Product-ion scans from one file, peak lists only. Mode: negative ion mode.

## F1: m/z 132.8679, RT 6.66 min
strong (>30%): 132.868
medium (5-30%): 133.015

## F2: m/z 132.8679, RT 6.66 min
strong (>30%): 132.868
medium (5-30%): 115.004

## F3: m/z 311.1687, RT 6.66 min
strong (>30%): 311.169

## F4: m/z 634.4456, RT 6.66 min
strong (>30%): 634.446

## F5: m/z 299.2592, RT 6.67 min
strong (>30%): 299.260
weak (<5%): 202.079

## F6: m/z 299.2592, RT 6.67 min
strong (>30%): 299.259
weak (<5%): 202.079

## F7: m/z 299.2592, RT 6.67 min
strong (>30%): 299.259
weak (<5%): 202.079

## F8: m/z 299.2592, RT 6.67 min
strong (>30%): 299.259
medium (5-30%): 202.079

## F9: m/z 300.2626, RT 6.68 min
strong (>30%): 300.263
weak (<5%): 202.079

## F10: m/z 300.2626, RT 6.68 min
strong (>30%): 300.263
weak (<5%): 202.079

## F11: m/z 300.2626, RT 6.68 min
strong (>30%): 299.259
medium (5-30%): 300.263

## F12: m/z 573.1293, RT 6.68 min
strong (>30%): 573.129 202.079

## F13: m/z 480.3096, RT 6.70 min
strong (>30%): 480.309 283.264

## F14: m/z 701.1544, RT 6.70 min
strong (>30%): 535.112 202.079

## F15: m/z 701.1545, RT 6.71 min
strong (>30%): 701.154
medium (5-30%): 555.117 535.111

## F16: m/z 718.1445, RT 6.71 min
strong (>30%): 282.252 281.248 255.233
medium (5-30%): 256.236 202.079

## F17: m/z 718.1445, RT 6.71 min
strong (>30%): 718.145 282.252 281.248 255.233 202.079

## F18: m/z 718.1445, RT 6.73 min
strong (>30%): 282.252 281.249 255.233
medium (5-30%): 718.147 283.257 256.236 202.079

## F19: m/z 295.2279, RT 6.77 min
strong (>30%): 295.228

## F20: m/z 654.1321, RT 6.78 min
strong (>30%): 654.132 637.142
medium (5-30%): 638.145

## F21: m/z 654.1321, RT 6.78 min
strong (>30%): 654.133 202.079

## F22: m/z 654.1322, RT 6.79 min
strong (>30%): 654.132 202.079

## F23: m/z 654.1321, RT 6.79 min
strong (>30%): 654.132 202.079 172.991

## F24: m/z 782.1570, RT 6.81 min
strong (>30%): 782.157 765.167

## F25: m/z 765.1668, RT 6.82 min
strong (>30%): 765.167

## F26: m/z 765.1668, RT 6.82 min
strong (>30%): 765.167
medium (5-30%): 599.124

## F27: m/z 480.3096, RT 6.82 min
strong (>30%): 480.309 283.264

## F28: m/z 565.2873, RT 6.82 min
strong (>30%): 480.310
medium (5-30%): 565.287 481.313
weak (<5%): 482.315

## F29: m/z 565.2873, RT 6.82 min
strong (>30%): 565.288 480.309 283.264 61.988

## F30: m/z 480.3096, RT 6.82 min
strong (>30%): 480.310
weak (<5%): 297.244

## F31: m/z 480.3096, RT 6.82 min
strong (>30%): 480.310 283.264

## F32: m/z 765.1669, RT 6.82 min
strong (>30%): 765.167
medium (5-30%): 599.124

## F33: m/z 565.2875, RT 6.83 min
strong (>30%): 565.288 283.264
medium (5-30%): 480.309

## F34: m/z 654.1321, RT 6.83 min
strong (>30%): 202.079 172.991

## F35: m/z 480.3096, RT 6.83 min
strong (>30%): 480.310 283.264

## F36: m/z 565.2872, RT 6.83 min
strong (>30%): 565.289 480.310 283.264

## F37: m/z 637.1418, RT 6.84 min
strong (>30%): 637.142
medium (5-30%): 202.079

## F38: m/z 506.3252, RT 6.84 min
strong (>30%): 480.310 202.079
medium (5-30%): 506.325 481.313 311.202 299.259 203.082 196.976 172.991 163.986 146.966 145.963 126.965 120.032 115.004 96.960
weak (<5%): 112.986 89.024

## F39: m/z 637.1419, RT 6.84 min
strong (>30%): 637.142
medium (5-30%): 617.135 202.079

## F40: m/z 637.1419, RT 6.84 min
strong (>30%): 637.143
medium (5-30%): 202.079

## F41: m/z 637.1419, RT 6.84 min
strong (>30%): 637.144 637.028 636.453

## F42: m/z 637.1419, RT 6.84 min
strong (>30%): 637.146 637.029 636.454

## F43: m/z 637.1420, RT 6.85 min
strong (>30%): 637.142
medium (5-30%): 202.079

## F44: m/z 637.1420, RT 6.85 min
strong (>30%): 637.140 637.026

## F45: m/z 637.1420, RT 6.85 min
strong (>30%): 637.141 637.026

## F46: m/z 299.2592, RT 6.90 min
strong (>30%): 299.259
medium (5-30%): 202.079

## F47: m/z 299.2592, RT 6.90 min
strong (>30%): 299.259

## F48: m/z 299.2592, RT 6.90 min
strong (>30%): 299.260
weak (<5%): 202.079

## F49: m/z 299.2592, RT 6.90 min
strong (>30%): 299.259
weak (<5%): 202.079

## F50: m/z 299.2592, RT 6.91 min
strong (>30%): 299.260
weak (<5%): 202.079

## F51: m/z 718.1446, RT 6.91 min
strong (>30%): 282.252 281.248 255.233
medium (5-30%): 283.257 256.236 202.079

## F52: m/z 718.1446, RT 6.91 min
strong (>30%): 718.144 282.252 281.249 255.233 202.079
medium (5-30%): 283.259 256.236 203.081

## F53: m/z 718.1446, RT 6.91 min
strong (>30%): 718.145 282.252 281.249 255.233 202.079
medium (5-30%): 256.237

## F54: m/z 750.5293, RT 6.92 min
strong (>30%): 750.529

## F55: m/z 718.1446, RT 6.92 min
strong (>30%): 718.145

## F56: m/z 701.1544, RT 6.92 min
strong (>30%): 701.155

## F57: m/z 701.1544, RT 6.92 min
strong (>30%): 701.154
medium (5-30%): 681.148 555.118 202.079 77.907
weak (<5%): 535.109

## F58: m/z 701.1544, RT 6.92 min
strong (>30%): 701.154
medium (5-30%): 555.118 202.079

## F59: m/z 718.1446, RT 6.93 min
strong (>30%): 282.252 281.249 255.233
medium (5-30%): 283.256 256.236 202.079 140.012

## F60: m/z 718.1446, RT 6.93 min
strong (>30%): 718.145 282.252 281.249 255.233 202.079
medium (5-30%): 283.256 256.236 203.083 140.012

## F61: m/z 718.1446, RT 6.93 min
strong (>30%): 282.252 281.249 255.233
medium (5-30%): 718.150 283.257 256.237 202.079 140.012

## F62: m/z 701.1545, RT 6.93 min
strong (>30%): 701.155
medium (5-30%): 681.149 555.119 202.079

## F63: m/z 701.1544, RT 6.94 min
strong (>30%): 701.154
medium (5-30%): 555.117 202.079
